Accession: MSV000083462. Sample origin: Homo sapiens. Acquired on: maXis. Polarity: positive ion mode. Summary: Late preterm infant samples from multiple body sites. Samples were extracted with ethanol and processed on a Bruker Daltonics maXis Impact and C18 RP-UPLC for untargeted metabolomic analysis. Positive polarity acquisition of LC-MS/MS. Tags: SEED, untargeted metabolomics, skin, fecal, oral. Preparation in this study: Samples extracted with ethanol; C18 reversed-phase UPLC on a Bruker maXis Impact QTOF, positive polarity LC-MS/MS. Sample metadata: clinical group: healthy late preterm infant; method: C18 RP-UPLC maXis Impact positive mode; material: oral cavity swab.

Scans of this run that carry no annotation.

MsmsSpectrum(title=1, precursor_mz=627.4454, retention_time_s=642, peak_list=[(99.0802, 30), (115.0751, 30), (117.0925, 62), (155.0782, 38), (157.1040, 29), (157.1230, 31), (174.0712, 56), (175.0696, 30), (175.1334, 57), (203.0929, 44), (232.1146, 53), (249.0619, 30), (307.1039, 32), (313.1966, 28), (331.2076, 25), (351.2313, 23), (371.2389, 42), (380.2450, 25), (389.2515, 91), (409.2695, 59), (438.2887, 48), (438.7928, 36), (447.2930, 99), (448.2968, 29), (467.3077, 43), (487.3265, 22), (496.3316, 37), (496.8317, 27), (505.3365, 96), (506.3379, 26), (525.3494, 22), (563.3787, 72), (564.3812, 22), (621.4173, 73), (624.0356, 100), (625.0360, 23)])

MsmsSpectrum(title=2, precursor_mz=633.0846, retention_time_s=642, peak_list=[(117.0910, 7), (174.0740, 21), (175.0736, 9), (203.0931, 18), (204.0927, 8), (207.0176, 6), (209.0293, 14), (232.1148, 17), (233.1112, 10), (247.0470, 20), (249.0635, 25), (250.0642, 6), (251.0577, 7), (261.1362, 9), (290.1560, 7), (291.1568, 8), (305.0871, 8), (307.1035, 21), (331.2088, 6), (365.1480, 12), (367.1434, 7), (389.2542, 8), (423.1883, 8), (447.2901, 9), (481.2291, 14), (505.3396, 10), (539.2728, 12), (563.3743, 19), (597.3156, 12), (599.3044, 8), (621.4210, 16), (629.0991, 21), (629.4323, 96), (629.7654, 100), (630.0977, 45), (630.7635, 6)])

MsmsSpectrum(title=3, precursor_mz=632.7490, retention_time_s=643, peak_list=[(155.0789, 5), (174.0717, 9), (175.0682, 5), (203.0927, 7), (209.0312, 7), (232.1154, 6), (233.1119, 7), (247.0482, 6), (249.0629, 11), (261.1328, 5), (307.1033, 6), (365.1470, 6), (389.2504, 5), (423.1844, 5), (447.2939, 8), (481.2260, 5), (505.3293, 4), (539.2739, 4), (563.3737, 8), (597.3124, 4), (621.4223, 9), (628.7594, 6), (629.0959, 51), (629.4318, 100), (629.7659, 58), (630.1025, 22), (630.4407, 8)])

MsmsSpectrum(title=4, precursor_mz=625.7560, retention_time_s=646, peak_list=[(117.0916, 6), (175.1343, 4), (203.0932, 5), (232.1145, 5), (389.2523, 7), (393.9718, 5), (409.2674, 6), (438.2924, 5), (447.2942, 10), (455.9865, 5), (467.3083, 6), (477.9925, 7), (505.3337, 8), (540.0056, 16), (541.0102, 9), (558.0146, 5), (563.3807, 7), (621.4181, 7), (622.0303, 92), (623.0323, 100), (624.0356, 20)])

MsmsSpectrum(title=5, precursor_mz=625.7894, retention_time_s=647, peak_list=[(389.2535, 6), (438.2900, 5), (447.2923, 8), (467.3094, 4), (477.9896, 5), (505.3329, 6), (540.0096, 10), (541.0096, 7), (563.3839, 5), (621.4195, 5), (622.0299, 59), (623.0325, 100), (624.0360, 16)])

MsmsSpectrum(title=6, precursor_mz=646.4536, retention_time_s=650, peak_list=[(87.0451, 15), (99.0807, 14), (115.0745, 11), (117.0900, 17), (155.0801, 16), (174.0705, 14), (175.1305, 22), (186.1248, 12), (203.0943, 19), (232.1155, 31), (290.1542, 12), (291.1613, 17), (313.1968, 14), (337.1045, 100), (351.2308, 17), (380.2405, 21), (389.2500, 29), (399.2133, 11), (409.2681, 13), (438.2838, 24), (438.8031, 15), (445.2739, 15), (447.2962, 47), (467.3101, 13), (467.8069, 15), (496.3218, 17), (496.8271, 13), (503.3157, 14), (505.3361, 25), (525.8484, 13), (563.3705, 11), (620.4104, 13), (621.4153, 28)])

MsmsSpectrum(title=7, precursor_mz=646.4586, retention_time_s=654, peak_list=[(99.0821, 30), (115.0757, 28), (117.0919, 47), (157.1205, 36), (175.1332, 42), (186.1235, 22), (203.0943, 30), (232.1151, 35), (233.1761, 39), (244.1644, 24), (249.0641, 17), (313.1979, 30), (331.2091, 20), (337.1076, 73), (351.2254, 23), (371.2430, 23), (380.2463, 43), (380.7546, 18), (389.2506, 66), (409.2706, 44), (409.7691, 20), (438.2884, 57), (438.7921, 31), (447.2933, 100), (467.3130, 47), (467.8104, 18), (487.3296, 17), (496.3365, 22), (496.8299, 24), (503.3180, 28), (505.3317, 57), (525.3552, 28), (563.3762, 77), (564.3752, 26), (621.4225, 69), (622.4208, 29)])

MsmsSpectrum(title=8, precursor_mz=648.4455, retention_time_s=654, peak_list=[(117.0916, 6), (157.1192, 3), (174.0723, 3), (175.1335, 7), (186.1221, 3), (203.0909, 3), (215.1435, 2), (232.1143, 3), (233.1753, 3), (249.0619, 4), (261.1316, 3), (307.1028, 3), (313.1954, 4), (331.2115, 3), (337.1054, 26), (338.1090, 5), (351.2227, 3), (371.2414, 3), (380.2481, 3), (389.2526, 9), (409.2680, 6), (429.2843, 3), (438.2867, 5), (438.7866, 3), (447.2945, 8), (467.3108, 5), (467.8117, 3), (496.3269, 4), (505.3357, 11), (506.3419, 4), (525.3544, 4), (525.8534, 4), (563.3787, 10), (621.4194, 8), (622.4268, 4), (648.4440, 100)])

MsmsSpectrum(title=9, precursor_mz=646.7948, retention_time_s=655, peak_list=[(115.0757, 23), (117.0917, 71), (155.0787, 26), (157.1023, 22), (157.1226, 28), (174.0703, 30), (175.0696, 18), (175.1333, 44), (186.1233, 30), (203.0935, 27), (232.1138, 29), (233.1744, 25), (261.1356, 19), (313.1979, 28), (331.2100, 27), (337.1043, 89), (351.2238, 35), (371.2448, 25), (380.2460, 37), (389.2538, 90), (409.2674, 49), (409.7720, 29), (438.2884, 46), (438.7938, 29), (447.2942, 100), (448.2968, 24), (467.3121, 45), (467.8145, 23), (487.3273, 17), (496.3312, 39), (505.3348, 68), (506.3343, 19), (525.8535, 17), (563.3770, 73), (621.4190, 76), (622.4199, 26)])

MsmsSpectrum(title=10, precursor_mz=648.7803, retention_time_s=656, peak_list=[(99.0818, 4), (115.0764, 4), (117.0904, 10), (157.1026, 6), (174.0712, 4), (175.1333, 9), (186.1246, 7), (232.1130, 5), (233.1145, 4), (249.0635, 4), (313.1992, 4), (331.2074, 5), (337.1043, 28), (342.2183, 4), (351.2274, 4), (371.2431, 5), (380.2481, 12), (380.7499, 4), (389.2504, 17), (409.2666, 9), (438.2866, 10), (438.7889, 5), (447.2949, 13), (448.2967, 5), (467.3079, 9), (467.8130, 5), (496.3303, 7), (496.8343, 5), (505.3363, 12), (506.3418, 4), (525.3555, 5), (525.8546, 5), (563.3766, 14), (621.4207, 14), (622.4267, 4), (648.7794, 100)])

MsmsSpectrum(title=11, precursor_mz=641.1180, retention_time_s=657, peak_list=[(99.0796, 22), (108.0860, 20), (115.0748, 23), (117.0913, 77), (157.1042, 29), (157.1202, 29), (174.0720, 21), (175.1324, 46), (186.1240, 30), (215.1456, 17), (233.1746, 45), (313.1975, 24), (331.2106, 21), (351.2224, 26), (371.2408, 26), (380.2471, 57), (380.7473, 22), (389.2531, 100), (409.2693, 56), (409.7737, 28), (429.2817, 23), (438.2883, 58), (438.7932, 23), (447.2924, 93), (448.2931, 21), (467.3099, 57), (467.8105, 22), (496.3341, 40), (496.8310, 18), (505.3353, 68), (506.3375, 19), (525.8550, 17), (554.3777, 23), (563.3756, 50), (564.3800, 19), (621.4221, 56)])

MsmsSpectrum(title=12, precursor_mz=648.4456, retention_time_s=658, peak_list=[(117.0917, 7), (157.1038, 3), (157.1211, 2), (174.0735, 3), (175.1335, 5), (186.1245, 2), (203.0938, 4), (233.1747, 3), (249.0653, 2), (261.1353, 3), (313.2009, 3), (331.2104, 3), (337.1053, 12), (351.2273, 3), (371.2404, 2), (380.2481, 4), (380.7491, 2), (389.2518, 9), (409.2686, 5), (409.7732, 2), (438.2907, 8), (438.7919, 3), (447.2944, 11), (448.2952, 3), (467.3109, 5), (467.8127, 3), (496.3324, 4), (505.3345, 9), (506.3389, 2), (525.3557, 3), (525.8529, 2), (563.3796, 6), (564.3788, 2), (621.4200, 8), (622.4210, 3), (648.4450, 100)])

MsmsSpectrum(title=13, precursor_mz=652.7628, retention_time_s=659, peak_list=[(117.0908, 11), (155.0779, 11), (174.0727, 32), (175.0695, 13), (203.0928, 24), (204.0897, 9), (209.0307, 12), (232.1135, 15), (233.1180, 9), (247.0468, 15), (249.0610, 23), (251.0565, 9), (261.1372, 12), (290.1545, 9), (305.0877, 14), (307.1074, 18), (337.1044, 100), (338.1056, 23), (339.1077, 8), (365.1498, 14), (389.2520, 9), (423.1879, 11), (425.1824, 8), (447.2961, 12), (481.2310, 17), (505.3378, 18), (539.2712, 15), (563.3788, 19), (597.3187, 16), (621.4169, 23), (622.4222, 10), (648.7806, 11), (649.1137, 65), (649.4481, 47), (649.7805, 18), (650.1151, 9)])

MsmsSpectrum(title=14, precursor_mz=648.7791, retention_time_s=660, peak_list=[(99.0813, 5), (117.0917, 7), (155.0790, 3), (174.0719, 4), (175.1325, 7), (186.1247, 4), (203.0925, 4), (204.0921, 3), (233.1740, 5), (249.0625, 4), (313.1993, 5), (337.1047, 21), (338.1086, 3), (351.2251, 4), (371.2414, 5), (380.2458, 9), (380.7484, 4), (389.2514, 10), (409.2681, 12), (409.7693, 4), (429.2857, 3), (438.2905, 11), (438.7889, 5), (447.2914, 15), (448.2950, 4), (467.3109, 10), (467.8138, 5), (496.3320, 6), (496.8316, 5), (505.3351, 11), (525.3499, 4), (563.3813, 10), (597.3152, 3), (621.4214, 16), (622.4208, 6), (648.7777, 100)])

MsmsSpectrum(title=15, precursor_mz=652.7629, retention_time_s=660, peak_list=[(117.0899, 11), (155.0777, 10), (174.0724, 47), (175.0707, 10), (203.0933, 26), (207.0159, 8), (209.0313, 13), (211.0258, 8), (232.1138, 19), (233.1118, 9), (247.0481, 15), (249.0610, 25), (261.1352, 13), (262.1351, 10), (290.1560, 7), (305.0898, 8), (307.1049, 18), (309.0991, 7), (331.2123, 9), (337.1048, 100), (338.1104, 21), (365.1462, 19), (389.2509, 9), (423.1912, 14), (447.2953, 13), (481.2313, 15), (505.3374, 12), (539.2727, 16), (541.2722, 9), (563.3779, 21), (597.3184, 15), (621.4233, 23), (648.7841, 10), (649.1128, 60), (649.4453, 44), (649.7877, 15)])

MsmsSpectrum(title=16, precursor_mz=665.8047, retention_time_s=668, peak_list=[(115.0744, 35), (117.0908, 76), (155.0783, 27), (157.1051, 21), (175.1337, 56), (186.1229, 25), (233.1752, 33), (261.1359, 25), (263.2372, 27), (313.2019, 40), (337.1660, 26), (337.2732, 61), (342.2206, 28), (351.2298, 24), (371.2410, 38), (380.2492, 32), (387.2339, 23), (389.2523, 61), (409.2670, 63), (409.7705, 21), (429.2879, 23), (438.2900, 76), (438.7910, 42), (447.2925, 100), (448.2977, 27), (467.3115, 57), (503.3186, 26), (505.3360, 70), (525.8522, 21), (554.3745, 22), (561.3597, 26), (563.3781, 50), (619.3967, 22), (621.4207, 61), (622.4305, 33), (663.4659, 30)])

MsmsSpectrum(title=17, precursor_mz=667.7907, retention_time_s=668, peak_list=[(115.0752, 4), (117.0911, 5), (157.1032, 4), (175.1331, 7), (186.1251, 5), (232.1147, 5), (249.0624, 5), (261.1349, 3), (307.1073, 3), (331.2096, 3), (337.1746, 3), (337.2747, 6), (371.2404, 3), (380.2469, 7), (380.7449, 3), (389.2515, 6), (390.2506, 3), (409.2656, 6), (429.2845, 4), (438.2906, 9), (438.7914, 5), (447.2961, 11), (448.2992, 4), (467.3086, 10), (467.8162, 3), (496.3324, 6), (496.8328, 4), (503.3218, 5), (505.3353, 9), (525.3510, 6), (525.8527, 3), (561.3609, 3), (563.3770, 7), (564.3840, 4), (621.4187, 10), (667.7924, 100)])

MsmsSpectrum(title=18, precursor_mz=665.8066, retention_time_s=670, peak_list=[(99.0811, 32), (115.0744, 33), (117.0908, 47), (157.1212, 33), (174.0714, 31), (175.1318, 40), (186.1249, 65), (203.0938, 24), (232.1164, 21), (233.1737, 31), (313.1982, 24), (322.2053, 24), (331.2113, 31), (351.2284, 33), (371.2407, 25), (380.2506, 45), (380.7469, 27), (389.2527, 76), (390.2516, 21), (409.2675, 56), (409.7666, 25), (438.2869, 68), (438.7902, 29), (447.2950, 100), (467.3088, 55), (467.8097, 27), (496.3255, 43), (496.8367, 34), (505.3337, 96), (506.3425, 21), (525.3519, 40), (554.3798, 22), (561.3627, 21), (563.3748, 79), (621.4249, 68), (622.4216, 26)])

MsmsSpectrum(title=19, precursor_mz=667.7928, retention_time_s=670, peak_list=[(117.0919, 7), (157.1041, 2), (157.1208, 3), (175.1339, 6), (186.1237, 3), (203.0956, 3), (232.1125, 4), (233.1760, 3), (249.0625, 2), (261.1332, 3), (313.1987, 3), (331.2095, 3), (342.7294, 2), (351.2243, 4), (371.2391, 2), (380.2446, 4), (380.7467, 3), (389.2522, 9), (409.2661, 6), (438.2885, 9), (438.7939, 3), (445.2703, 2), (447.2931, 9), (467.3126, 7), (467.8149, 3), (496.3288, 6), (496.8313, 3), (505.3353, 10), (525.3455, 3), (525.8544, 2), (554.3751, 3), (563.3748, 11), (564.3784, 3), (621.4219, 9), (622.4249, 3), (667.7924, 100)])

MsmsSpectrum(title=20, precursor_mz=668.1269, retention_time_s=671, peak_list=[(99.0807, 5), (115.0752, 5), (117.0918, 8), (157.1187, 4), (174.0729, 4), (175.1321, 5), (186.1232, 4), (203.0931, 4), (232.1141, 4), (233.1733, 4), (313.2001, 6), (331.2102, 4), (342.2232, 4), (351.2256, 6), (371.2420, 4), (380.2479, 9), (389.2508, 11), (400.2638, 4), (409.2681, 10), (409.7748, 4), (438.2900, 11), (438.7920, 4), (447.2932, 18), (467.3086, 14), (467.8146, 5), (496.3340, 6), (496.8306, 4), (505.3362, 12), (506.3409, 5), (525.3549, 8), (554.3762, 4), (563.3800, 11), (564.3843, 3), (621.4180, 14), (622.4234, 6), (668.1268, 100)])

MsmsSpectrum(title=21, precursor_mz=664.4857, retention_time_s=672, peak_list=[(87.0454, 22), (99.0821, 24), (115.0755, 23), (117.0905, 65), (157.1022, 29), (157.1231, 26), (175.1335, 57), (186.1267, 29), (215.1461, 28), (233.1731, 34), (313.1988, 32), (322.2061, 21), (331.2119, 24), (351.2258, 26), (371.2408, 29), (380.2456, 43), (389.2506, 69), (390.2582, 23), (409.2676, 74), (409.7719, 24), (438.2891, 73), (438.7904, 38), (447.2923, 100), (448.2969, 30), (467.3116, 52), (467.8116, 30), (496.3316, 49), (496.8330, 28), (505.3345, 66), (506.3355, 23), (525.3533, 27), (525.8564, 21), (563.3768, 74), (564.3787, 28), (621.4183, 89), (622.4189, 24)])

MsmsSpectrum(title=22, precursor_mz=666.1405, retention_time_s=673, peak_list=[(99.0802, 31), (117.0911, 85), (157.1043, 29), (157.1230, 25), (175.1331, 46), (186.1240, 36), (203.0930, 19), (232.1143, 32), (233.1746, 44), (313.1994, 31), (331.2095, 34), (351.2287, 42), (371.2406, 31), (380.2462, 53), (380.7455, 32), (389.2514, 100), (409.2669, 79), (409.7669, 19), (438.2886, 83), (438.7891, 30), (447.2917, 99), (448.2953, 28), (467.3123, 52), (467.8106, 39), (496.3297, 58), (496.8325, 36), (503.3217, 22), (505.3347, 92), (506.3417, 28), (525.3534, 37), (525.8514, 24), (554.3764, 25), (563.3745, 87), (564.3770, 25), (621.4185, 79), (622.4210, 32)])

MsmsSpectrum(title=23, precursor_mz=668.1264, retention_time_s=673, peak_list=[(117.0913, 9), (157.1039, 5), (175.1336, 7), (186.1254, 5), (215.1442, 4), (232.1137, 4), (233.1751, 5), (313.2021, 5), (331.2084, 5), (351.2247, 4), (371.2375, 4), (380.2457, 12), (380.7457, 3), (389.2511, 10), (409.2662, 11), (409.7710, 5), (438.2897, 14), (438.7903, 7), (439.2903, 3), (447.2930, 14), (448.2990, 3), (467.3102, 11), (467.8106, 8), (496.3317, 9), (496.8331, 6), (505.3338, 12), (525.3562, 5), (525.8550, 4), (554.3763, 4), (554.8782, 4), (563.3775, 14), (583.3970, 3), (621.4189, 15), (622.4211, 5), (668.1265, 100)])

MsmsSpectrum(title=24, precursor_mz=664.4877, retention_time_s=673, peak_list=[(87.0445, 18), (99.0815, 24), (115.0762, 28), (117.0904, 91), (157.1045, 34), (175.1329, 65), (186.1245, 38), (233.1745, 43), (273.1862, 17), (313.1977, 43), (331.2102, 29), (351.2252, 35), (371.2418, 34), (380.2467, 61), (380.7505, 19), (389.2484, 73), (409.2656, 75), (409.7696, 29), (438.2885, 73), (438.7901, 35), (447.2908, 100), (448.2967, 32), (467.3117, 51), (467.8135, 42), (496.3333, 59), (496.8313, 35), (505.3334, 79), (506.3379, 26), (525.3508, 39), (525.8521, 19), (554.3731, 27), (563.3757, 66), (564.3770, 27), (583.3971, 18), (621.4199, 77), (622.4216, 29)])

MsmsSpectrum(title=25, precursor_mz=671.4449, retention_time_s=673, peak_list=[(174.0718, 6), (203.0938, 5), (249.0639, 5), (307.1026, 5), (365.1459, 4), (621.4188, 5), (667.4614, 6), (667.7921, 90), (668.1269, 100), (668.4606, 69), (668.7948, 21), (669.1312, 7)])

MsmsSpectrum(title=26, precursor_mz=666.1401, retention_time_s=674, peak_list=[(99.0804, 18), (115.0765, 21), (117.0917, 69), (157.1031, 23), (157.1218, 23), (175.1324, 55), (186.1252, 34), (203.0937, 18), (233.1736, 28), (313.1985, 34), (331.2091, 25), (342.2196, 19), (351.2255, 24), (371.2418, 30), (380.2462, 52), (380.7515, 16), (389.2530, 63), (390.2559, 19), (409.2671, 46), (409.7718, 28), (438.2903, 64), (438.7907, 36), (447.2933, 100), (448.2953, 21), (467.3103, 59), (467.8127, 28), (496.3315, 42), (496.8320, 30), (505.3392, 87), (506.3426, 24), (525.3536, 34), (554.8766, 18), (563.3763, 82), (564.3826, 27), (621.4218, 69), (622.4227, 29)])

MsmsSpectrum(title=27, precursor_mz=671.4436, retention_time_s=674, peak_list=[(174.0735, 4), (203.0925, 4), (209.0308, 4), (307.1052, 5), (365.1449, 4), (505.3353, 4), (621.4135, 4), (667.4584, 8), (667.7921, 84), (668.1270, 100), (668.4615, 68), (668.7949, 23), (669.1297, 7)])

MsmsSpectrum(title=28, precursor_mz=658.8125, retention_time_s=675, peak_list=[(99.0813, 27), (108.0865, 23), (115.0755, 31), (117.0918, 75), (157.1194, 23), (175.1331, 64), (186.1243, 35), (233.1766, 42), (313.1992, 36), (331.2091, 29), (351.2226, 22), (371.2426, 35), (380.2459, 50), (380.7502, 18), (389.2504, 56), (390.2562, 19), (409.2661, 72), (409.7704, 27), (429.2830, 15), (438.2892, 100), (438.7880, 26), (447.2921, 84), (448.2958, 16), (467.3095, 37), (467.8109, 35), (468.3095, 16), (496.3332, 44), (496.8286, 33), (505.3358, 65), (506.3385, 16), (525.3533, 38), (525.8571, 29), (554.3765, 16), (563.3724, 48), (564.3829, 20), (621.4186, 41)])

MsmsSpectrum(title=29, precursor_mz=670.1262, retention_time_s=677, peak_list=[(667.4578, 74), (667.7922, 100), (668.1265, 64), (668.4599, 26)])

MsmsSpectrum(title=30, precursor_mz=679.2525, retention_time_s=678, peak_list=[(337.1050, 49), (338.1056, 8), (365.1349, 100), (366.1387, 22)])

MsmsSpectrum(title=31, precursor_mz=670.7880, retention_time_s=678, peak_list=[(667.4575, 63), (667.7921, 100), (668.1261, 60), (668.4629, 30), (668.7954, 11)])

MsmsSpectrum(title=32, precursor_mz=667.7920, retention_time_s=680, peak_list=[(99.0799, 2), (117.0915, 7), (157.1034, 3), (157.1236, 3), (174.0730, 2), (175.1350, 3), (186.1243, 2), (233.1758, 3), (313.1992, 3), (331.2078, 2), (342.2213, 2), (351.2259, 3), (371.2408, 3), (380.2466, 6), (380.7469, 2), (389.2503, 8), (390.2554, 2), (409.2686, 6), (409.7696, 3), (438.2887, 7), (438.7907, 3), (447.2946, 10), (448.2961, 3), (467.3114, 5), (467.8127, 4), (496.3314, 6), (496.8341, 3), (505.3376, 8), (506.3366, 2), (525.3539, 4), (554.3742, 2), (563.3765, 8), (564.3765, 2), (583.3934, 2), (621.4189, 8), (667.7919, 100)])

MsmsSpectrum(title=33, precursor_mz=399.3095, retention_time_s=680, peak_list=[(95.0851, 3), (115.9638, 5), (116.9723, 7), (147.1173, 10), (161.1327, 4), (163.0721, 3), (191.1440, 9), (208.0377, 3), (246.0911, 3), (248.0706, 7), (250.0690, 4), (263.0590, 4), (264.0986, 12), (317.1341, 3), (329.0447, 4), (344.6650, 4), (345.1641, 3), (352.6781, 34), (353.1818, 15), (353.6772, 15), (354.1800, 4), (399.3100, 100)])

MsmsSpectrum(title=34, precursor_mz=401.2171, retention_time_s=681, peak_list=[(105.0322, 4), (115.9644, 8), (116.9725, 6), (117.9583, 5), (147.1184, 9), (163.0744, 4), (191.1397, 6), (248.0683, 16), (250.0610, 5), (264.1025, 11), (271.1096, 7), (291.0721, 7), (329.0484, 4), (352.6786, 37), (353.1811, 12), (353.6746, 12), (354.1800, 5), (399.3095, 100)])

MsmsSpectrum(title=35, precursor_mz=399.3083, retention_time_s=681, peak_list=[(115.9654, 3), (116.9707, 4), (117.9600, 3), (123.1176, 3), (133.9744, 6), (135.0808, 3), (147.1180, 7), (159.1169, 3), (191.1439, 5), (208.0383, 2), (248.0743, 7), (250.0540, 2), (264.0997, 7), (271.1117, 3), (324.6555, 4), (352.6787, 22), (353.1794, 10), (353.6819, 9), (397.2917, 3), (399.3077, 100)])

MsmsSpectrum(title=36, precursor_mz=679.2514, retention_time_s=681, peak_list=[(115.0757, 4), (117.0909, 6), (175.1341, 7), (337.1058, 42), (338.1093, 7), (365.1364, 100), (366.1375, 18), (389.2456, 4), (467.8129, 4), (676.7871, 9), (677.1216, 7)])

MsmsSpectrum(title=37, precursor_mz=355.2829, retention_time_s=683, peak_list=[(115.9633, 11), (133.9751, 7), (353.1917, 6), (355.2812, 100)])

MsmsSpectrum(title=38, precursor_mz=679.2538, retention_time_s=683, peak_list=[(115.0753, 5), (117.0900, 6), (175.1331, 7), (337.1051, 53), (338.1072, 11), (365.1360, 100), (366.1385, 20), (380.2472, 5), (447.2961, 4), (467.3123, 6), (563.3773, 4), (676.7867, 9), (677.1285, 12), (677.4603, 7)])

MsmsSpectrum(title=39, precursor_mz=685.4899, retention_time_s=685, peak_list=[(99.0809, 31), (115.0767, 46), (117.0913, 92), (157.1042, 31), (157.1220, 38), (175.1340, 63), (186.1245, 30), (215.1465, 29), (233.1758, 26), (261.1333, 33), (313.1968, 25), (331.2113, 25), (371.2426, 36), (380.2434, 27), (387.2346, 29), (389.2542, 51), (409.2674, 62), (409.7692, 35), (438.2908, 62), (438.7902, 34), (445.2783, 32), (447.2923, 84), (448.2961, 29), (467.3123, 68), (467.8204, 38), (496.3312, 25), (496.8311, 27), (503.3223, 34), (505.3321, 59), (525.3554, 38), (554.3806, 34), (563.3767, 79), (621.4284, 63), (622.4229, 26), (679.4639, 100), (680.4692, 39)])

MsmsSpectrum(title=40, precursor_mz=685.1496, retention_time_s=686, peak_list=[(99.0815, 28), (115.0753, 41), (117.0908, 100), (175.1342, 63), (186.1238, 54), (233.1738, 50), (244.1662, 35), (313.1992, 38), (331.2134, 25), (351.7301, 22), (371.2404, 30), (380.2466, 55), (380.7469, 24), (389.2522, 68), (409.2704, 93), (409.7694, 49), (429.2798, 25), (438.2903, 99), (438.7906, 28), (447.2950, 88), (448.2955, 23), (467.3099, 70), (467.8109, 38), (496.3317, 46), (496.8311, 32), (503.3138, 23), (505.3342, 78), (525.3511, 52), (554.3724, 31), (563.3792, 59), (583.3910, 23), (619.4023, 23), (621.4130, 72), (622.4210, 25), (679.4590, 91), (680.4640, 56)])
